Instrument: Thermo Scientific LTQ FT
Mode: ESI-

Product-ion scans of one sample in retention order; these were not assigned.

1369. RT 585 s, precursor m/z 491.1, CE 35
- > 30 %: 454.8 444.8 205.0 247.0
- 10–30 %: 445.8 310.9 423.0 443.9 458.0 473.0 407.1 406.1 457.1 329.1 371.8 458.9 306.9
- ≤ 10 %: 471.6

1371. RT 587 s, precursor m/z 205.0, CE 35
- > 30 %: 172.9 110.9
- ≤ 10 %: 143.0 173.9 111.9

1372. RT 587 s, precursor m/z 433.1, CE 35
- > 30 %: 204.9 400.8
- ≤ 10 %: 172.9 401.9 206.0 414.8 227.0 147.0 347.9

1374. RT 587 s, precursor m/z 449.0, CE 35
- > 30 %: 205.0 416.7
- ≤ 10 %: 330.9 206.0 417.9 173.0 403.0 402.0

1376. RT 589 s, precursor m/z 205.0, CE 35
- > 30 %: 172.9 110.9
- ≤ 10 %: 143.0 174.0 111.9

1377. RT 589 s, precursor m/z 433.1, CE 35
- > 30 %: 204.9 400.9
- ≤ 10 %: 401.9 173.0 205.9 227.0 347.9 191.0 415.0 387.0

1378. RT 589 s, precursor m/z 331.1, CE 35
- > 30 %: 284.9
- 10–30 %: 272.9 299.0 286.0 205.0 122.9 161.0 218.9
- ≤ 10 %: 262.0 283.9 212.9 286.9 299.9 259.0 296.0 268.9 256.7 263.1

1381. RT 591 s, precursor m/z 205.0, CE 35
- > 30 %: 172.8 110.9
- ≤ 10 %: 143.0 173.9 112.0

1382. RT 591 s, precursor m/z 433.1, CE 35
- > 30 %: 204.9 400.9
- 10–30 %: 172.9 402.0
- ≤ 10 %: 414.9 206.1 347.8 386.8 226.9 191.0 348.9

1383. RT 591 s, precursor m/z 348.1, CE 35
- > 30 %: 207.0 304.0
- 10–30 %: 291.0
- ≤ 10 %: 305.0 301.0 208.1 303.1 328.8

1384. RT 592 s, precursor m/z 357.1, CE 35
- > 30 %: 339.1 288.9 238.9 324.7 310.9 280.0
- 10–30 %: 298.9 205.0 287.8 209.0
- ≤ 10 %: 340.2 313.1 282.8 312.0 268.1 267.0 309.9 194.9

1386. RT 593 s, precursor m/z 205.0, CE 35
- > 30 %: 110.9 172.9
- ≤ 10 %: 143.0 173.9 111.9

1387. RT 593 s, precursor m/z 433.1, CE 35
- > 30 %: 204.9 400.9
- 10–30 %: 347.8 173.0
- ≤ 10 %: 206.0 402.0 190.9 414.8 348.9 304.1 386.9

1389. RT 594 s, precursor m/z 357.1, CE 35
- > 30 %: 339.1 238.8 288.8 311.0 280.1 324.8
- 10–30 %: 208.9 310.1 205.1 299.0 313.0 312.0 313.9 340.1 287.8 290.0
- ≤ 10 %: 324.2 323.1

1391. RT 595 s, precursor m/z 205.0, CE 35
- > 30 %: 172.8 111.0
- 10–30 %: 143.0
- ≤ 10 %: 174.0 112.0

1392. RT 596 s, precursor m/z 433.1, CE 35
- > 30 %: 205.0 400.8
- 10–30 %: 347.8
- ≤ 10 %: 173.0 191.1 206.0 401.8 349.0 386.9 304.0 414.8

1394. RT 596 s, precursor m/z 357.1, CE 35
- > 30 %: 339.0 288.9 238.9 324.7 310.7 280.1
- 10–30 %: 209.0 340.1 298.8 312.8 311.9 289.9
- ≤ 10 %: 287.9 281.1 268.0 296.9 273.0 205.1

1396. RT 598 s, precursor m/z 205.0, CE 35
- > 30 %: 110.9 172.8
- ≤ 10 %: 142.9 173.9 111.9

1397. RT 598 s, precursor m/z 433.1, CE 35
- > 30 %: 205.0 400.9
- 10–30 %: 347.8 191.0
- ≤ 10 %: 173.0 348.8 401.9 206.0 304.1 226.8 414.9 207.1 364.8 387.4 386.5 389.0

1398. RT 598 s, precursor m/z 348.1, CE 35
- > 30 %: 304.0 207.0
- 10–30 %: 291.0
- ≤ 10 %: 305.1 300.9 302.9 208.1

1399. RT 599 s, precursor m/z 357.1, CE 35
- > 30 %: 339.0 288.8 238.9 324.8 280.2 310.9
- 10–30 %: 208.9 287.7 298.8 289.7 204.9 311.8 282.6 310.0 312.7
- ≤ 10 %: 267.8 240.0 324.0

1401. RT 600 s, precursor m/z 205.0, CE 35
- > 30 %: 110.9 172.9
- ≤ 10 %: 142.9 112.0 173.9

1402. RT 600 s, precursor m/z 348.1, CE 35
- > 30 %: 303.9 207.0
- 10–30 %: 290.9 305.0
- ≤ 10 %: 208.1 301.0

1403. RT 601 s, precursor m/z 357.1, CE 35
- > 30 %: 288.9 339.1 238.9 310.9
- 10–30 %: 280.0 324.9 288.0 311.9 209.0 340.2 312.9 205.2 299.1 268.0 282.9 281.0
- ≤ 10 %: 294.9 297.0

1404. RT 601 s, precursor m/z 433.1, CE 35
- > 30 %: 205.0 400.9
- 10–30 %: 347.8 191.0
- ≤ 10 %: 348.9 414.9 172.9 207.0 386.9 349.8 304.1 402.1 364.9 205.9 387.9

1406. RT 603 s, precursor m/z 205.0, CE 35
- > 30 %: 110.9 172.9
- ≤ 10 %: 143.0 111.9 174.0

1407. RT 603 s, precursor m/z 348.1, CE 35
- > 30 %: 304.1 207.0
- 10–30 %: 291.0
- ≤ 10 %: 305.2 303.0 208.0 301.0

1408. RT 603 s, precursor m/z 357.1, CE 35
- > 30 %: 288.9 339.0 239.0
- 10–30 %: 311.0 324.8 289.9 287.7 280.0 205.0 209.0 340.2 312.9 310.1 194.9 299.0 311.9
- ≤ 10 %: 313.9 280.9

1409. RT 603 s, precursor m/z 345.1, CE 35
- > 30 %: 298.9
- ≤ 10 %: 300.0 276.8

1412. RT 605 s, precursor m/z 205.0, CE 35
- > 30 %: 110.9 172.9
- ≤ 10 %: 142.9 174.0 112.0

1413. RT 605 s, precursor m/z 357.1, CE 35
- > 30 %: 288.9 339.0 238.9
- 10–30 %: 324.7 280.0 310.9 287.9 290.0 311.9 209.1 191.1 195.0 299.3 340.1 313.0 221.0 309.9
- ≤ 10 %: 282.7

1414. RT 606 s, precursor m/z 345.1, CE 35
- > 30 %: 299.0
- ≤ 10 %: 300.0 298.2

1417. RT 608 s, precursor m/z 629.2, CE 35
- > 30 %: 514.0 513.1
- 10–30 %: 611.0 515.1
- ≤ 10 %: 393.1 612.0 509.1 495.0 231.1 467.0 287.0

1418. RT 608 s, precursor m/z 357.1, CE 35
- > 30 %: 289.0 339.0 238.9
- 10–30 %: 280.1 287.8 209.0 310.9 289.9 312.9 324.8 311.9
- ≤ 10 %: 340.1 267.9 282.5 337.9 298.8 221.0 195.0

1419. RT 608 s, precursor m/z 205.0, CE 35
- > 30 %: 110.9 172.9
- ≤ 10 %: 143.0 112.0 173.9

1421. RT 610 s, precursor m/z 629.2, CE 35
- > 30 %: 514.1 513.1
- 10–30 %: 515.2 611.0
- ≤ 10 %: 393.1 494.9 612.1 509.1 470.1

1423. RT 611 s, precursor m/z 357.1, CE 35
- > 30 %: 288.9 339.0 287.9 280.0 238.9 324.8
- 10–30 %: 310.9 209.1 311.8 340.2 312.8 289.9 298.9 280.9
- ≤ 10 %: 268.0 324.0 137.0 297.0

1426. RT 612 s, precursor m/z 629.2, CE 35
- > 30 %: 514.1 513.1
- 10–30 %: 611.1 515.2
- ≤ 10 %: 509.0 495.1 612.2 393.0 467.2 470.0

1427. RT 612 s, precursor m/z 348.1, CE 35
- > 30 %: 206.9 304.0
- 10–30 %: 290.8
- ≤ 10 %: 300.9 305.1 303.0 208.1 278.9

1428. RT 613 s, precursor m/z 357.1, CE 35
- > 30 %: 288.9 339.0 280.0
- 10–30 %: 238.9 288.0 310.9 324.7 311.8 209.0 309.9 289.9 299.0 195.0 312.8
- ≤ 10 %: 136.9 267.9 340.0 300.6

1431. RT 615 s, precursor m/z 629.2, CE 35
- > 30 %: 514.1 513.1
- 10–30 %: 611.0 515.1
- ≤ 10 %: 495.0 393.1 612.2 509.1 261.1

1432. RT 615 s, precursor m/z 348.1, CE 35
- > 30 %: 304.0 206.9
- 10–30 %: 290.9
- ≤ 10 %: 301.0 305.0 278.9 208.0 303.1

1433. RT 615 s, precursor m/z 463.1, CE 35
- > 30 %: 416.9
- 10–30 %: 293.0 416.2
- ≤ 10 %: 418.0 404.8

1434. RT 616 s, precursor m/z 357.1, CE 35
- > 30 %: 288.8 339.0
- 10–30 %: 280.1 312.9 287.8 310.9 239.0 298.7 209.0
- ≤ 10 %: 324.2 340.0 311.9 290.0 324.9 297.7 281.0 296.9 309.9

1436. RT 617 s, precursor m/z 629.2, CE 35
- > 30 %: 514.1 513.1
- 10–30 %: 611.0 515.1
- ≤ 10 %: 509.1 611.9 393.2 495.0 467.0

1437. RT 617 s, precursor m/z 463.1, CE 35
- > 30 %: 416.8
- 10–30 %: 293.1
- ≤ 10 %: 417.8 404.8

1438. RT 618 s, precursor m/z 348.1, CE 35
- > 30 %: 304.0 207.0
- 10–30 %: 290.9
- ≤ 10 %: 305.1 300.9 302.9 208.1

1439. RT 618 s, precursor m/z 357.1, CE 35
- > 30 %: 289.0 339.1 288.1
- 10–30 %: 280.1 310.9 238.9 324.7 209.0 312.9 289.9 298.9 314.2
- ≤ 10 %: 311.8 296.9 195.0 340.1 220.9 309.9

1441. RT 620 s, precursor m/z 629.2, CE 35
- > 30 %: 514.1 513.1
- 10–30 %: 611.0 515.1
- ≤ 10 %: 509.1 393.1 495.1 612.1

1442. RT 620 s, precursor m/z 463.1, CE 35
- > 30 %: 416.8
- 10–30 %: 293.0
- ≤ 10 %: 404.8 417.8

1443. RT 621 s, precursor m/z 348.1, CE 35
- > 30 %: 304.0 207.0
- 10–30 %: 290.9
- ≤ 10 %: 305.1 301.1 208.1

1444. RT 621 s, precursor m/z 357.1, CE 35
- > 30 %: 288.9 339.0
- 10–30 %: 324.8 280.0 288.0 310.8 299.0 209.1 312.8 314.1 289.9 324.1 195.0 311.8
- ≤ 10 %: 238.9 298.1 267.8 281.1

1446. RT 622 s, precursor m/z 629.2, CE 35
- > 30 %: 514.1 513.1
- 10–30 %: 611.0 515.2
- ≤ 10 %: 393.1 612.1 509.1 495.0 467.1

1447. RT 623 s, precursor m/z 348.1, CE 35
- > 30 %: 303.9 206.9
- 10–30 %: 290.8
- ≤ 10 %: 304.9 301.0 208.1

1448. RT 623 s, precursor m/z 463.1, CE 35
- > 30 %: 416.8
- 10–30 %: 404.9 293.0
- ≤ 10 %: 417.9 430.8 405.8

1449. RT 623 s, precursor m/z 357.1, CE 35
- > 30 %: 288.9 339.1 324.7
- 10–30 %: 310.8 298.9 287.9 312.9 280.0
- ≤ 10 %: 323.9 209.1 314.1 238.9 311.9 267.9 290.0 325.9 340.1 281.0

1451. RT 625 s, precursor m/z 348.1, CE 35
- > 30 %: 304.1 207.0
- 10–30 %: 290.9
- ≤ 10 %: 305.2 303.2 208.1

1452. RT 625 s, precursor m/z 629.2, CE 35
- > 30 %: 514.1 513.1
- 10–30 %: 611.0 515.2
- ≤ 10 %: 393.2 509.1 612.1 495.1 470.0 496.2 581.8 582.8 465.1 467.0

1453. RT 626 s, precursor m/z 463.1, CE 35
- > 30 %: 416.8
- 10–30 %: 404.8 430.8 293.0 417.9
- ≤ 10 %: 431.7 378.9 376.0 403.7 405.8 305.9

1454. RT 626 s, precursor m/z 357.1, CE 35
- > 30 %: 324.8 288.9 339.0
- 10–30 %: 310.9 280.1 311.9 288.0 209.0 323.9 298.9 309.8
- ≤ 10 %: 267.8 281.0 340.1 312.8 325.8 314.1 289.9
